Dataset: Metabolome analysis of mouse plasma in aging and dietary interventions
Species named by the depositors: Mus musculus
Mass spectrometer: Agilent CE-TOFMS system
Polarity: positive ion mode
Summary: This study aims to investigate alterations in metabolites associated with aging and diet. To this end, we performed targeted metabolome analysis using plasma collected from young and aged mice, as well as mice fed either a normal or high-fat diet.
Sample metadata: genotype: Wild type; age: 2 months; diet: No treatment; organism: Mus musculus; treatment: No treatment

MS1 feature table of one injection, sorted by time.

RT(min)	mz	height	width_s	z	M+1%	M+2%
20.59	73.064	6.6e3	441	-	-	-
20.62	68.071	2.7e3	4	-	-	-
20.66	97.172	4.0e3	11	-	-	-
20.66	93.049	2.7e3	15	-	-	-
20.67	66.230	8.8e3	7	-	-	-
20.67	66.860	3.6e3	7	-	-	-
20.68	68.017	3.9e3	5	-	-	-
20.68	87.080	2.7e3	11	-	-	-
20.69	457.353	3.2e3	112	-	-	-
20.70	65.846	1.2e4	7	-	-	-
20.70	66.681	4.4e3	3	-	-	-
20.70	68.021	3.9e3	5	-	-	-
20.74	135.002	5.6e3	5	-	-	-
20.74	162.991	4.7e3	51	-	-	-
20.74	68.076	2.9e3	7	-	-	-
20.75	66.535	5.2e3	7	-	-	-
20.76	66.757	4.1e3	7	-	-	-
20.76	151.095	4.0e3	3	-	-	-
20.77	65.883	1.1e4	3	-	-	-
20.80	297.239	2.9e3	14	-	-	-
20.81	425.213	7.1e3	20	-	-	-
20.81	377.323	3.1e3	5	-	-	-
20.82	151.089	4.0e3	3	-	-	-
20.85	107.073	3.7e3	13	-	-	-
20.87	67.026	3.3e3	5	-	-	-
20.92	135.002	5.6e3	7	-	-	-
20.92	116.997	4.8e3	7	-	-	-
20.94	134.997	4.9e3	15	-	-	-
20.94	68.017	4.7e3	16	-	-	-
20.94	151.095	4.0e3	10	-	-	-
20.96	66.870	3.6e3	7	-	-	-
20.96	66.973	3.3e3	5	-	-	-
20.97	55.037	1.1e4	51	-	-	-
20.98	66.437	6.1e3	4	-	-	-
21.00	425.220	6.8e3	9	-	-	-
21.00	97.173	3.9e3	5	-	-	-
21.00	183.211	2.7e3	122	-	-	-
21.01	117.010	2.6e3	4	-	-	-
21.02	66.230	8.1e3	4	-	-	-
21.02	116.986	4.7e3	4	-	-	-
21.04	93.052	3.0e3	93	-	-	-
21.05	66.408	6.0e3	7	-	-	-
21.05	83.149	2.7e3	8	-	-	-
21.07	182.038	3.0e3	63	-	-	-
21.08	425.213	6.5e3	17	-	-	-
21.10	165.063	4.3e3	19	-	-	-
21.10	135.027	2.9e3	9	-	-	-
21.10	67.271	2.7e3	7	-	-	-
21.11	135.002	5.5e3	13	-	-	-
21.11	97.171	4.0e3	17	-	-	-
21.11	297.239	2.7e3	9	-	-	-
21.14	64.016	3.3e3	5	-	-	-
21.15	65.916	1.1e4	5	-	-	-
21.18	55.037	1.1e4	9	-	-	-
21.19	151.089	4.5e3	37	-	-	-
21.19	107.069	4.0e3	9	-	-	-
21.19	67.025	3.3e3	9	-	-	-
21.20	65.893	1.1e4	8	-	-	-
21.20	165.059	3.9e3	10	-	-	-
21.21	66.794	4.0e3	5	-	-	-
21.22	66.324	6.8e3	6	-	-	-
21.22	385.291	2.7e3	7	-	-	-
21.26	297.245	2.8e3	12	-	-	-
21.27	116.986	4.1e3	5	-	-	-
21.27	165.063	3.9e3	4	-	-	-
21.28	68.018	4.2e3	35	-	-	-
21.29	67.002	3.3e3	11	-	-	-
21.31	107.073	4.1e3	25	-	-	-
21.32	83.149	2.7e3	18	-	-	-
21.36	297.239	2.7e3	7	-	-	-
21.37	66.160	1.3e4	5	-	-	-
21.37	66.206	1.0e4	7	-	-	-
21.37	153.030	6.6e3	45	-	-	-
21.37	68.072	2.7e3	6	-	-	-
21.39	64.985	3.0e3	8	-	-	-
21.40	276.121	6.4e3	7	1	13	-
21.40	66.766	3.8e3	7	-	-	-
21.40	377.323	2.9e3	6	-	-	-
21.40	93.049	2.9e3	6	-	-	-
21.41	67.247	3.0e3	4	-	-	-
21.46	66.357	6.8e3	6	-	-	-
21.46	67.190	3.3e3	7	-	-	-
21.47	66.230	8.5e3	9	-	-	-
21.47	116.996	5.3e3	12	-	-	-
21.47	67.313	2.7e3	5	-	-	-
21.48	165.063	4.3e3	12	-	-	-
21.49	97.171	4.0e3	10	-	-	-
21.54	65.902	1.0e4	9	-	-	-
21.54	165.059	4.2e3	9	-	-	-
21.54	67.181	3.3e3	5	-	-	-
21.55	66.775	4.0e3	3	-	-	-
21.57	116.986	4.6e3	5	-	-	-
21.58	425.220	7.2e3	19	-	-	-
21.59	457.352	2.9e3	21	-	-	-
21.62	66.794	3.8e3	7	-	-	-
21.62	87.080	2.6e3	15	-	-	-
21.64	151.095	3.8e3	3	-	-	-
21.65	66.024	9.6e3	5	-	-	-
21.65	297.239	2.9e3	11	-	-	-
21.65	64.976	2.8e3	7	-	-	-
21.66	267.228	2.7e3	5	-	-	-
21.70	151.089	4.4e3	4	-	-	-
21.74	135.023	2.9e3	7	-	-	-
21.75	134.997	7.5e3	131	-	-	-
21.75	162.991	5.8e3	121	-	-	-
21.75	165.063	5.2e3	23	-	-	-
21.75	84.962	3.4e3	166	-	-	-
21.77	66.672	4.4e3	7	-	-	-
21.78	87.080	2.7e3	14	-	-	-
21.79	97.173	4.1e3	21	-	-	-
21.80	66.653	4.4e3	4	-	-	-
21.80	67.238	2.9e3	5	-	-	-
21.81	425.220	6.7e3	8	-	-	-
21.84	55.037	1.2e4	73	-	-	-
21.84	66.253	7.7e3	9	-	-	-
21.84	68.019	4.2e3	13	-	-	-
21.84	97.170	4.1e3	11	-	-	-
21.85	66.230	8.1e3	6	-	-	-
21.85	369.301	4.9e3	451	-	-	-
21.86	66.314	6.9e3	6	-	-	-
21.86	66.455	5.7e3	13	-	-	-
21.86	66.719	4.3e3	5	-	-	-
21.86	64.985	2.8e3	7	-	-	-
21.89	153.030	6.4e3	27	-	-	-
21.89	66.879	3.5e3	5	-	-	-
21.89	487.367	3.1e3	6	-	-	-
21.89	93.049	2.9e3	8	-	-	-
21.90	162.995	4.4e3	5	-	-	-
21.91	107.073	3.7e3	7	-	-	-
21.91	385.291	2.7e3	56	-	-	-
21.92	116.996	5.6e3	4	-	-	-
21.92	151.095	4.6e3	7	-	-	-
21.92	457.353	3.0e3	40	-	-	-
21.95	425.220	6.9e3	7	-	-	-
21.95	66.483	5.5e3	5	-	-	-
21.96	66.644	4.4e3	6	-	-	-
21.97	66.860	3.6e3	4	-	-	-
21.98	66.024	8.9e3	7	-	-	-
21.98	153.035	6.3e3	5	-	-	-
21.98	68.023	4.1e3	11	-	-	-
21.99	66.390	6.0e3	5	-	-	-
21.99	165.059	4.1e3	4	-	-	-
22.00	66.005	8.5e3	5	-	-	-
22.01	93.052	2.9e3	19	-	-	-
22.04	64.017	3.9e3	67	-	-	-
22.04	83.149	2.9e3	35	-	-	-
22.06	68.998	5.7e3	212	-	-	-
22.09	116.986	4.5e3	5	-	-	-
22.09	117.010	3.0e3	5	-	-	-
22.10	297.239	2.9e3	26	-	-	-
22.11	116.996	5.5e3	21	-	-	-
22.16	425.220	6.9e3	5	-	-	-
22.17	151.089	4.2e3	8	-	-	-
22.18	68.019	4.3e3	26	-	-	-
22.19	151.095	4.0e3	21	-	-	-
22.20	182.038	2.7e3	8	-	-	-
22.25	182.033	2.8e3	5	-	-	-
22.29	66.540	5.8e3	7	-	-	-
22.32	66.230	8.2e3	4	-	-	-
22.36	67.304	2.7e3	6	-	-	-
22.39	66.984	3.3e3	5	-	-	-
22.39	84.962	3.0e3	27	-	-	-
22.42	425.220	6.8e3	8	-	-	-
22.42	116.986	5.6e3	12	-	-	-
22.42	151.089	4.1e3	11	-	-	-
22.44	65.991	9.1e3	7	-	-	-
22.44	182.038	2.7e3	5	-	-	-
22.45	97.212	2.8e3	8	-	-	-
22.46	66.447	5.8e3	4	-	-	-
22.47	425.213	7.0e3	46	-	-	-
22.48	68.023	3.8e3	8	-	-	-
22.49	65.818	1.2e4	4	-	-	-
22.50	66.846	3.5e3	6	-	-	-
22.52	153.030	6.8e3	38	-	-	-
22.54	182.033	2.9e3	14	-	-	-
22.58	64.017	3.8e3	25	-	-	-
22.58	67.025	3.4e3	7	-	-	-
22.58	457.348	2.8e3	8	1	41	-
22.59	151.089	4.2e3	8	-	-	-
22.60	369.295	4.3e3	9	-	-	-
22.61	66.700	4.2e3	7	-	-	-
22.62	66.394	6.1e3	5	-	-	-
22.62	66.676	4.3e3	5	-	-	-
22.64	66.206	9.6e3	5	-	-	-
22.65	66.024	9.0e3	10	-	-	-
22.65	66.418	5.7e3	5	-	-	-
22.65	297.239	2.9e3	16	-	-	-
22.67	67.030	3.3e3	5	-	-	-
22.69	153.035	6.3e3	7	-	-	-
22.70	116.996	5.9e3	5	-	-	-
22.70	66.521	5.2e3	7	-	-	-
22.70	457.353	2.9e3	63	-	-	-
22.71	97.171	5.1e3	53	-	-	-
22.74	135.002	5.4e3	9	-	-	-
22.78	66.550	5.0e3	6	-	-	-
22.81	116.986	4.7e3	11	-	-	-
22.82	68.019	4.0e3	15	-	-	-
22.89	117.010	3.0e3	4	-	-	-
22.90	66.997	3.0e3	4	-	-	-
22.91	64.019	3.2e3	5	-	-	-
22.94	64.016	3.5e3	7	-	-	-
22.96	116.996	5.3e3	5	-	-	-
22.96	68.023	4.0e3	5	-	-	-
22.96	83.149	2.8e3	33	-	-	-
22.97	425.219	6.6e3	3	-	-	-
22.98	182.033	3.1e3	28	-	-	-
22.99	66.024	8.8e3	5	-	-	-
23.06	66.540	4.9e3	8	-	-	-
23.06	107.072	3.9e3	85	-	-	-
23.07	66.230	8.2e3	13	-	-	-
23.09	65.822	1.2e4	6	-	-	-
23.11	97.171	5.2e3	27	-	-	-
23.11	66.964	3.2e3	9	-	-	-
23.15	87.080	2.7e3	42	-	-	-
23.16	66.160	1.3e4	17	-	-	-
23.16	93.052	3.3e3	71	-	-	-
23.16	67.200	3.1e3	6	-	-	-
23.18	66.757	4.0e3	5	-	-	-
23.21	116.996	5.7e3	11	-	-	-
23.21	151.095	4.3e3	14	-	-	-
23.21	162.995	3.8e3	5	-	-	-
23.22	182.038	2.9e3	17	-	-	-
23.22	297.245	2.7e3	13	-	-	-
23.24	66.253	8.1e3	9	-	-	-
23.28	55.037	1.1e4	23	-	-	-
23.28	66.662	4.3e3	7	-	-	-
23.28	66.889	3.4e3	5	-	-	-
23.28	67.025	3.2e3	5	-	-	-
23.28	68.071	2.6e3	13	-	-	-
23.29	64.017	3.7e3	22	-	-	-
23.31	182.033	2.9e3	32	-	-	-
23.31	68.089	2.7e3	5	-	-	-
23.32	66.024	8.9e3	3	-	-	-
23.32	135.002	6.3e3	6	-	-	-
23.34	162.990	4.3e3	15	-	-	-
23.35	84.962	3.0e3	45	-	-	-
23.37	66.615	4.6e3	7	-	-	-
23.38	179.028	2.6e3	396	-	-	-
23.46	66.181	1.3e4	9	-	-	-
23.47	297.245	2.7e3	9	-	-	-
23.49	66.578	4.7e3	6	-	-	-
23.52	151.095	3.7e3	5	-	-	-
23.55	165.059	4.1e3	9	-	-	-
23.56	65.911	1.0e4	5	-	-	-
23.56	83.149	2.6e3	11	-	-	-
23.57	65.996	8.9e3	3	-	-	-
23.57	68.020	4.5e3	37	-	-	-
23.59	66.587	4.9e3	8	-	-	-
23.59	66.620	4.6e3	5	-	-	-
23.59	125.039	2.9e3	326	-	-	-
23.59	117.010	2.8e3	5	-	-	-
23.59	93.051	2.7e3	17	-	-	-
23.60	66.747	3.9e3	7	-	-	-
23.64	66.324	6.7e3	7	-	-	-
23.65	66.024	9.0e3	5	-	-	-
23.65	67.262	2.8e3	5	-	-	-
23.67	66.230	8.7e3	10	-	-	-
23.67	66.503	5.1e3	5	-	-	-
23.68	67.238	3.0e3	8	-	-	-
23.72	151.095	4.0e3	10	-	-	-
23.72	84.962	2.9e3	11	-	-	-
23.74	135.002	5.5e3	5	-	-	-
23.74	457.353	3.3e3	26	-	-	-
23.75	66.423	5.8e3	5	-	-	-
23.75	135.027	3.2e3	17	-	-	-
23.76	66.211	9.6e3	7	-	-	-
23.76	97.171	8.1e3	19	-	-	-
23.76	83.149	3.0e3	21	-	-	-
23.77	65.869	1.1e4	6	-	-	-
23.79	151.089	4.0e3	9	-	-	-
23.81	66.775	4.0e3	11	-	-	-
23.84	66.024	8.7e3	7	-	-	-
23.85	84.959	2.8e3	7	-	-	-
23.86	66.333	6.5e3	8	-	-	-
23.86	66.606	4.6e3	8	-	-	-
23.94	65.846	1.2e4	5	-	-	-
23.94	162.991	5.0e3	30	-	-	-
23.94	165.063	4.7e3	50	-	-	-
23.94	68.018	3.8e3	5	-	-	-
23.95	66.160	1.3e4	9	-	-	-
23.95	135.027	3.2e3	11	-	-	-
23.96	151.095	3.8e3	3	-	-	-
23.97	64.017	4.0e3	90	-	-	-
23.98	66.211	9.0e3	7	-	-	-
23.99	425.220	6.7e3	19	-	-	-
23.99	116.986	4.7e3	8	-	-	-
24.00	66.230	8.3e3	12	-	-	-
24.02	68.024	3.9e3	5	-	-	-
24.02	297.239	2.8e3	37	-	-	-
24.04	66.474	5.5e3	5	-	-	-
24.05	182.033	2.8e3	7	-	-	-
24.06	66.319	6.7e3	8	-	-	-
24.06	151.095	3.9e3	5	-	-	-
24.07	107.069	4.1e3	9	-	-	-
24.08	67.026	3.0e3	5	-	-	-
24.09	68.019	4.0e3	5	-	-	-
24.09	66.860	3.7e3	9	-	-	-
24.09	66.818	3.6e3	4	-	-	-
24.09	182.038	2.7e3	5	-	-	-
24.10	385.291	2.6e3	61	-	-	-
24.11	165.059	4.0e3	5	-	-	-
24.12	97.172	4.0e3	17	-	-	-
24.12	83.149	2.8e3	26	-	-	-
24.12	84.959	2.7e3	7	-	-	-
24.15	66.181	1.3e4	9	-	-	-
24.17	66.606	4.6e3	5	-	-	-
24.18	151.088	3.9e3	12	-	-	-
24.18	66.945	3.3e3	5	-	-	-
24.21	66.512	5.3e3	6	-	-	-
24.22	65.902	1.1e4	9	-	-	-
24.22	66.258	8.0e3	8	-	-	-
24.24	87.081	2.7e3	53	-	-	-
24.27	134.997	5.5e3	10	-	-	-
24.28	66.024	8.6e3	7	-	-	-
24.28	97.170	3.8e3	4	-	-	-
24.28	66.822	3.7e3	6	-	-	-
24.29	425.213	6.7e3	35	-	-	-
24.32	151.095	3.5e3	13	-	-	-
24.34	66.234	8.6e3	5	-	-	-
24.34	66.366	6.6e3	7	-	-	-
24.35	97.171	6.7e3	44	-	-	-
24.35	66.488	5.4e3	5	-	-	-
24.35	97.212	4.0e3	11	-	-	-
24.36	64.979	2.8e3	7	-	-	-
24.36	385.291	2.6e3	33	-	-	-
24.38	66.160	1.3e4	11	-	-	-
24.38	55.037	1.2e4	61	-	-	-
24.38	107.072	4.2e3	24	-	-	-
24.38	297.239	3.0e3	33	-	-	-
24.39	116.996	5.3e3	19	-	-	-
24.39	182.033	3.0e3	25	-	-	-
24.40	66.015	8.9e3	3	-	-	-
24.40	67.026	3.3e3	8	-	-	-
24.41	66.033	8.6e3	5	-	-	-
24.44	165.059	3.8e3	5	-	-	-
24.44	93.052	2.9e3	18	-	-	-
24.49	116.986	5.0e3	9	-	-	-
24.49	135.023	3.1e3	8	-	-	-
24.50	134.997	5.7e3	36	-	-	-
24.50	162.991	4.3e3	22	-	-	-
24.51	65.944	9.8e3	9	-	-	-
24.51	66.983	3.1e3	5	-	-	-
24.52	66.521	5.1e3	7	-	-	-
24.52	68.022	4.3e3	9	-	-	-
24.52	66.700	4.2e3	6	-	-	-
24.52	107.069	4.2e3	5	-	-	-
24.52	151.088	4.1e3	17	-	-	-
24.54	66.926	3.3e3	9	-	-	-
24.55	68.017	4.2e3	11	-	-	-
24.60	116.996	5.3e3	11	-	-	-
24.60	84.962	3.2e3	9	-	-	-
24.60	182.033	2.9e3	12	-	-	-
24.61	425.220	7.3e3	14	-	-	-
24.61	66.823	3.8e3	3	-	-	-
24.65	67.021	3.3e3	5	-	-	-
24.67	55.037	1.1e4	8	-	-	-
24.68	69.055	8.7e3	1117	-	-	-
24.71	66.526	5.3e3	4	-	-	-
24.72	151.095	3.8e3	13	-	-	-
24.74	135.002	5.9e3	5	-	-	-
24.74	66.766	4.1e3	5	-	-	-
24.75	67.171	3.8e3	11	-	-	-
24.75	84.962	3.1e3	13	-	-	-
24.75	83.149	2.8e3	30	-	-	-
24.76	162.991	4.7e3	7	-	-	-
24.76	67.021	3.2e3	4	-	-	-
24.77	165.063	4.1e3	10	-	-	-
24.78	66.024	9.1e3	6	-	-	-
24.80	385.292	2.7e3	13	-	-	-
24.81	67.266	2.8e3	5	-	-	-
24.82	165.059	3.9e3	7	-	-	-
24.84	162.996	3.7e3	8	-	-	-
24.87	66.479	5.3e3	7	-	-	-
24.88	425.213	7.0e3	29	-	-	-
24.88	66.352	6.5e3	10	-	-	-
24.91	66.028	8.9e3	4	-	-	-
24.91	151.089	4.7e3	10	-	-	-
24.94	68.019	4.1e3	4	-	-	-
24.96	297.239	2.7e3	7	-	-	-
24.99	66.493	5.3e3	5	-	-	-
25.02	66.028	8.8e3	5	-	-	-
25.04	151.095	4.2e3	9	-	-	-
25.04	162.995	3.4e3	7	-	-	-
25.05	67.219	2.9e3	7	-	-	-
25.08	297.239	2.7e3	13	1	25	-
25.10	68.020	4.1e3	6	-	-	-
25.11	64.017	3.9e3	42	-	-	-
25.11	66.860	3.6e3	9	-	-	-
25.12	297.245	3.0e3	12	-	-	-
25.12	93.052	2.9e3	35	-	-	-
25.14	377.330	3.5e3	228	-	-	-
25.14	97.216	2.7e3	6	-	-	-
25.15	97.173	3.8e3	6	-	-	-
25.17	425.213	6.8e3	26	-	-	-
25.19	116.996	5.4e3	12	-	-	-
25.19	165.063	4.4e3	19	-	-	-
25.19	151.095	3.9e3	7	-	-	-
25.21	66.230	8.5e3	10	-	-	-
25.21	84.962	2.9e3	22	-	-	-
25.22	134.997	6.4e3	67	-	-	-
